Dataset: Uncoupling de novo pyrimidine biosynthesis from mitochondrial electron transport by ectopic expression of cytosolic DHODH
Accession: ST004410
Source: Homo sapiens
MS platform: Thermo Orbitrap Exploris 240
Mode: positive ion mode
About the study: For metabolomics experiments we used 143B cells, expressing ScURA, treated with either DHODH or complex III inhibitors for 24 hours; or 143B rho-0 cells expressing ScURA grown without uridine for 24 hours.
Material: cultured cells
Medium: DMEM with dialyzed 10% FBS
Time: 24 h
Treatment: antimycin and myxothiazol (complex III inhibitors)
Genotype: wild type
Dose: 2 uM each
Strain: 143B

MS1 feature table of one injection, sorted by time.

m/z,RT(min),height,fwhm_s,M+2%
686.332,14.57,1.1e6,20,-
855.767,14.57,9.2e5,12,-
697.323,14.57,9.2e5,12,-
63.428,14.57,8.9e5,7,-
70.317,14.57,7.1e5,21,-
865.288,14.57,6.8e5,17,-
340.896,14.57,6.4e5,21,-
624.331,14.57,5.8e5,7,-
65.870,14.57,5.6e5,20,-
251.944,14.57,5.5e5,13,-
790.323,14.57,4.8e5,7,-
888.740,14.57,4.7e5,7,-
834.287,14.57,4.6e5,18,-
688.304,14.57,4.2e5,15,-
897.758,14.57,3.0e5,12,-
612.870,14.57,2.9e5,20,-
122.058,14.57,2.3e5,19,-
84.314,14.57,2.1e5,13,-
79.725,14.57,1.9e5,13,-
111.712,14.57,1.6e5,7,-
86.537,14.57,1.5e5,12,-
64.649,14.57,1.4e5,14,-
84.533,14.57,1.2e5,5,-
625.803,14.58,1.0e6,12,-
717.332,14.58,9.5e5,16,-
497.856,14.58,8.6e5,18,-
793.767,14.58,8.0e5,9,-
550.870,14.58,6.0e5,20,-
442.875,14.58,5.6e5,6,-
637.797,14.58,5.3e5,20,-
675.841,14.58,4.7e5,18,-
532.833,14.58,4.6e5,20,-
635.823,14.58,4.1e5,8,-
613.841,14.58,3.5e5,19,-
708.815,14.58,3.4e5,17,-
886.798,14.58,2.8e5,17,-
822.743,14.58,2.7e5,12,-
626.305,14.58,2.2e5,10,-
212.033,14.58,2.0e5,6,-
516.846,14.58,1.8e5,14,-
86.756,14.58,1.7e5,13,-
466.856,14.60,7.8e5,19,-
633.349,14.60,5.9e5,16,-
381.904,14.60,5.3e5,25,-
593.331,14.60,4.9e5,16,-
168.942,14.60,4.7e5,6,-
832.315,14.60,3.8e5,20,-
540.349,14.60,3.4e5,18,-
274.893,14.60,2.6e5,14,-
765.743,14.60,2.2e5,14,-
722.780,14.60,2.0e5,5,-
562.331,14.60,1.9e5,5,-
465.887,14.61,9.2e5,22,-
666.323,14.61,6.9e5,13,-
168.951,14.61,6.6e5,26,-
340.871,14.61,5.6e5,19,-
234.931,14.61,3.7e5,7,-
274.926,14.61,3.6e5,11,-
234.905,14.61,3.4e5,23,-
876.278,14.61,3.2e5,18,-
401.899,14.61,3.1e5,14,-
254.932,14.61,2.7e5,20,-
805.761,14.61,2.5e5,12,-
370.863,14.61,2.3e5,14,-
215.089,14.61,1.6e5,6,-
128.962,14.63,2.4e5,11,-
340.864,14.63,2.4e5,9,-
778.301,14.63,2.2e5,7,-
819.791,14.64,8.2e5,8,-
746.799,14.64,7.5e5,6,-
724.817,14.64,7.2e5,7,-
830.781,14.64,5.0e5,6,-
547.834,14.64,3.5e5,7,-
872.772,14.64,3.1e5,5,-
768.781,14.64,2.8e5,5,-
621.769,14.64,1.3e5,13,-
777.799,14.66,9.5e5,6,-
693.817,14.66,8.8e5,6,-
850.791,14.66,8.1e5,5,-
788.791,14.66,7.6e5,5,-
808.799,14.66,7.3e5,6,-
662.816,14.66,6.5e5,6,-
861.782,14.66,6.0e5,8,-
704.808,14.66,5.8e5,6,-
631.816,14.66,5.6e5,6,-
673.808,14.66,5.2e5,6,-
589.825,14.66,5.0e5,6,-
620.826,14.66,4.9e5,7,-
715.799,14.66,4.7e5,6,-
609.835,14.66,4.4e5,7,-
892.781,14.66,3.8e5,6,-
600.816,14.66,3.5e5,6,-
799.781,14.66,3.5e5,5,-
622.799,14.66,3.3e5,8,-
128.959,14.66,3.1e5,6,-
598.844,14.66,2.8e5,7,-
684.798,14.66,2.6e5,7,-
611.807,14.66,2.5e5,7,-
841.772,14.66,2.5e5,8,-
717.774,14.66,2.4e5,6,-
755.817,14.66,2.3e5,6,-
706.784,14.66,2.1e5,12,-
734.777,14.66,1.8e5,5,-
128.934,14.66,1.6e5,8,-
735.808,14.68,1.0e6,7,-
766.808,14.68,8.0e5,7,-
652.767,14.68,7.3e5,7,-
682.826,14.68,6.9e5,6,-
651.826,14.68,6.6e5,6,-
757.790,14.68,4.8e5,6,-
736.750,14.68,4.1e5,7,-
640.835,14.68,4.0e5,6,-
639.803,14.68,3.0e5,4,-
723.786,14.68,2.8e5,5,-
796.778,14.68,2.8e5,4,-
820.733,14.68,2.8e5,7,-
810.776,14.68,2.6e5,8,-
516.834,14.68,2.6e5,6,-
780.714,14.68,2.4e5,6,-
675.781,14.68,2.2e5,7,-
714.742,14.68,1.8e5,5,-
816.786,14.69,1.1e6,6,-
608.778,14.69,9.0e5,7,-
674.749,14.69,8.6e5,7,-
838.769,14.69,6.8e5,6,-
743.795,14.69,5.5e5,6,-
628.813,14.69,4.6e5,5,-
776.768,14.69,4.4e5,8,-
785.786,14.69,4.4e5,7,-
712.795,14.69,4.3e5,5,-
774.795,14.69,4.1e5,7,-
690.813,14.69,4.0e5,5,-
827.778,14.69,4.0e5,6,-
659.813,14.69,3.9e5,5,-
578.834,14.69,2.7e5,6,-
555.821,14.69,2.4e5,5,-
731.773,14.69,2.1e5,4,-
536.843,14.69,2.1e5,4,-
348.881,14.69,2.0e5,10,-
567.843,14.69,2.0e5,5,-
398.873,14.69,1.6e5,6,-
201.073,14.69,1.5e5,7,-
60.318,14.69,1.4e5,7,-
626.840,14.71,9.2e5,7,-
754.786,14.71,8.8e5,7,-
710.822,14.71,8.3e5,7,-
714.768,14.71,7.6e5,7,-
436.841,14.71,7.2e5,7,-
794.804,14.71,4.4e5,7,-
701.804,14.71,3.7e5,6,-
798.750,14.71,3.1e5,7,-
690.723,14.71,2.9e5,7,-
617.821,14.71,2.8e5,7,-
597.812,14.71,2.6e5,5,-
314.890,14.71,2.2e5,7,-
752.725,14.71,2.0e5,8,-
374.893,14.71,1.9e5,7,-
526.819,14.71,1.4e5,4,-
806.742,14.71,1.4e5,7,-
584.759,14.72,9.6e5,7,-
374.867,14.72,9.4e5,7,-
330.877,14.72,8.5e5,7,-
562.777,14.72,7.9e5,7,-
646.759,14.72,5.6e5,6,-
832.760,14.72,5.1e5,5,-
770.760,14.72,4.8e5,7,-
668.741,14.72,4.6e5,5,-
726.794,14.72,4.4e5,12,-
730.742,14.72,3.9e5,7,-
458.875,14.72,3.3e5,7,-
452.815,14.72,2.9e5,6,-
270.900,14.72,2.7e5,8,-
801.759,14.72,2.4e5,7,-
520.785,14.72,2.4e5,4,-
168.123,14.72,1.6e5,7,-
686.778,14.74,1.1e6,7,12
540.795,14.74,1.1e6,7,-
518.787,14.74,1.1e6,7,-
748.778,14.74,7.9e5,7,-
624.777,14.74,6.3e5,7,-
708.760,14.74,6.0e5,7,-
624.752,14.74,3.4e5,7,-
496.766,14.74,2.5e5,8,-
854.742,14.74,2.2e5,6,-
759.770,14.74,2.1e5,5,-
644.786,14.74,1.9e5,4,-
226.911,14.74,1.7e5,7,-
792.743,14.74,1.5e5,7,-
836.707,14.74,1.3e5,4,-
62.723,14.74,1.2e5,7,-
814.726,14.74,1.1e5,7,-
768.699,14.74,9.8e4,7,-
664.796,14.75,1.1e6,8,12
602.795,14.75,1.0e6,8,-
534.761,14.75,5.3e5,8,-
642.812,14.75,4.4e5,12,-
480.792,14.75,3.8e5,7,-
724.733,14.75,3.4e5,7,-
346.851,14.75,2.6e5,8,-
684.716,14.75,2.3e5,7,-
725.764,14.75,2.2e5,4,-
746.716,14.75,2.1e5,7,-
848.734,14.75,2.1e5,7,-
520.810,14.75,2.1e5,7,-
498.829,14.75,1.8e5,7,-
809.747,14.75,1.7e5,5,-
542.793,14.75,1.6e5,5,-
640.725,14.75,1.5e5,6,-
704.750,14.75,1.5e5,6,-
414.846,14.75,1.2e5,10,-
604.794,14.75,1.2e5,7,-
870.717,14.75,1.1e5,5,-
775.742,14.75,1.1e5,4,-
494.768,14.77,1.1e6,9,-
328.866,14.77,8.9e5,11,-
284.876,14.77,8.9e5,10,-
680.770,14.77,6.1e5,9,-
702.752,14.77,6.1e5,7,-
556.769,14.77,4.8e5,8,-
618.769,14.77,4.6e5,10,-
240.886,14.77,4.5e5,10,-
600.733,14.77,3.8e5,9,-
640.751,14.77,3.8e5,7,-
578.751,14.77,3.5e5,8,-
430.795,14.77,3.3e5,9,-
662.733,14.77,3.1e5,9,-
786.734,14.77,2.9e5,7,-
560.829,14.77,2.4e5,8,-
160.897,14.77,1.5e5,4,-
682.768,14.77,1.4e5,7,-
691.761,14.77,1.4e5,7,-
762.690,14.77,1.4e5,6,-
286.874,14.77,1.2e5,7,-
767.755,14.77,1.0e5,6,-
817.734,14.77,9.5e4,8,-
450.805,14.78,9.6e5,9,-
412.848,14.78,9.1e5,10,-
472.786,14.78,7.0e5,10,-
512.805,14.78,6.2e5,10,-
510.742,14.78,5.6e5,8,-
764.752,14.78,3.9e5,7,-
634.743,14.78,3.3e5,8,-
144.931,14.78,2.8e5,9,-
228.910,14.78,2.6e5,11,-
144.931,14.78,2.5e5,12,-
616.707,14.78,2.2e5,8,-
572.743,14.78,2.2e5,8,-
474.785,14.78,2.0e5,7,-
780.726,14.78,2.0e5,10,-
742.770,14.78,1.9e5,8,-
536.785,14.78,1.8e5,6,-
474.849,14.78,1.6e5,8,-
490.823,14.78,1.6e5,7,-
734.700,14.78,1.6e5,6,-
160.906,14.78,1.5e5,8,-
733.752,14.78,1.5e5,6,-
802.708,14.78,1.3e5,9,-
270.862,14.78,1.3e5,7,-
678.707,14.78,1.2e5,11,-
700.689,14.78,1.1e5,9,-
364.855,14.78,9.7e4,11,-
864.708,14.78,9.5e4,10,-
324.830,14.80,8.9e5,9,-
574.806,14.80,7.5e5,10,-
596.787,14.80,7.0e5,10,-
534.787,14.80,5.9e5,9,-
444.771,14.80,5.1e5,8,-
280.873,14.80,4.4e5,24,-
696.744,14.80,4.0e5,8,-
368.820,14.80,3.7e5,9,-
526.716,14.80,2.2e5,7,-
122.946,14.80,2.2e5,15,-
594.725,14.80,2.1e5,6,-
550.735,14.80,2.1e5,7,-
406.776,14.80,1.9e5,8,-
656.725,14.80,1.8e5,8,-
598.785,14.80,1.7e5,7,-
164.898,14.80,1.5e5,9,-
244.884,14.80,1.4e5,11,-
330.864,14.80,1.4e5,9,-
512.740,14.80,1.3e5,7,-
614.760,14.80,1.3e5,6,-
632.681,14.80,1.2e5,6,-
286.836,14.80,1.1e5,6,-
390.867,14.80,1.1e5,6,-
758.744,14.80,1.0e5,6,-
822.717,14.80,9.3e4,7,-
672.699,14.80,8.9e4,6,-
490.758,14.80,8.3e4,9,-
298.814,14.82,1.1e6,9,-
178.873,14.82,1.0e6,10,-
80.954,14.82,8.4e5,15,-
338.806,14.82,7.7e5,9,-
96.928,14.82,7.5e5,12,-
198.953,14.82,7.1e5,10,-
382.796,14.82,6.0e5,9,-
428.822,14.82,5.9e5,9,-
258.891,14.82,5.3e5,22,-
612.761,14.82,3.8e5,10,-
344.840,14.82,3.6e5,11,-
590.780,14.82,3.3e5,9,-
488.760,14.82,3.1e5,10,-
528.779,14.82,2.9e5,8,-
296.847,14.82,2.8e5,14,-
718.726,14.82,2.6e5,12,-
384.794,14.82,1.8e5,8,-
318.829,14.82,1.6e5,13,-
628.736,14.82,1.5e5,8,-
576.803,14.82,1.5e5,8,-
430.820,14.82,1.5e5,8,-
232.842,14.82,1.4e5,9,-
698.742,14.82,1.4e5,6,-
514.803,14.82,1.4e5,9,-
740.708,14.82,1.4e5,9,-
360.814,14.82,1.4e5,7,-
460.745,14.82,1.2e5,6,-
636.742,14.82,8.1e4,7,-
358.822,14.82,7.6e4,16,-
346.838,14.82,7.0e4,8,-
566.709,14.82,6.9e4,8,-
528.715,14.82,6.7e4,6,-
404.778,14.83,6.5e5,9,-
390.802,14.83,4.3e5,11,-
218.866,14.83,4.1e5,11,-
466.778,14.83,3.5e5,9,-
300.812,14.83,3.5e5,8,-
550.761,14.83,2.9e5,10,-
340.804,14.83,2.9e5,8,-
444.797,14.83,2.7e5,7,-
446.769,14.83,1.5e5,9,-
260.858,14.83,1.5e5,8,-
354.780,14.83,1.3e5,6,-
592.778,14.83,1.2e5,7,-
398.770,14.83,1.1e5,7,-
650.717,14.83,1.1e5,6,-
482.752,14.83,1.1e5,7,-
606.753,14.83,1.0e5,9,-
468.776,14.83,1.0e5,8,-
504.735,14.83,1.0e5,6,-
796.700,14.83,1.0e5,6,-
756.681,14.83,1.0e5,6,-
314.788,14.83,9.8e4,7,-
243.981,14.83,7.4e4,20,-
300.850,14.83,7.3e4,6,-
146.165,14.85,9.8e5,72,-
250.051,14.85,5.1e5,22,-
144.924,14.85,3.4e5,10,-
150.112,14.85,2.5e5,5,-
452.803,14.85,2.1e5,9,-
155.154,14.85,1.8e5,244,-
332.162,14.85,1.6e5,23,-
420.752,14.85,1.2e5,7,-
184.914,14.85,1.1e5,5,-
106.086,14.85,6.6e4,220,-
460.771,14.85,6.2e4,6,-
402.811,14.85,5.9e4,12,-
277.095,14.86,8.9e4,13,-
180.872,14.86,7.9e4,8,-
312.821,14.86,7.6e4,12,-
274.865,14.88,2.4e5,14,-
236.909,14.89,6.4e5,19,-
214.927,14.89,1.3e5,16,-
252.883,14.91,1.5e5,15,-
203.223,15.00,6.9e4,67,-
770.760,15.02,7.4e4,13,-
754.786,15.06,7.8e4,24,-
630.785,15.08,7.8e4,26,-
608.803,15.10,1.4e5,26,-
546.803,15.10,9.6e4,29,-
436.841,15.10,5.9e4,18,-
816.787,15.11,7.2e4,32,-
732.804,15.13,1.1e5,32,-
785.787,15.16,5.9e4,14,-
692.786,15.18,9.8e4,29,-
316.189,15.18,7.2e4,43,-
318.900,15.19,1.0e6,24,-
380.875,15.19,9.2e5,26,-
446.847,15.19,6.0e5,26,-
402.883,15.19,5.9e5,26,-
424.865,15.19,5.5e5,26,-
486.865,15.19,3.3e5,27,-
464.883,15.19,2.9e5,24,-
552.811,15.19,2.6e5,23,-
526.884,15.19,2.5e5,27,-
570.848,15.19,2.3e5,26,-
548.866,15.19,2.3e5,24,-
632.848,15.19,2.1e5,24,-
508.847,15.19,2.1e5,26,-
380.901,15.19,2.0e5,26,-
592.829,15.19,1.8e5,20,-
358.893,15.19,1.6e5,26,-
314.903,15.19,1.2e5,22,-
676.812,15.19,1.1e5,24,-
610.866,15.19,8.2e4,24,-
592.804,15.19,7.1e4,25,-
276.915,15.19,6.8e4,22,-
838.769,15.19,6.5e4,22,-
714.768,15.19,6.1e4,25,-
486.839,15.21,2.6e5,25,-
800.813,15.21,9.2e4,19,-
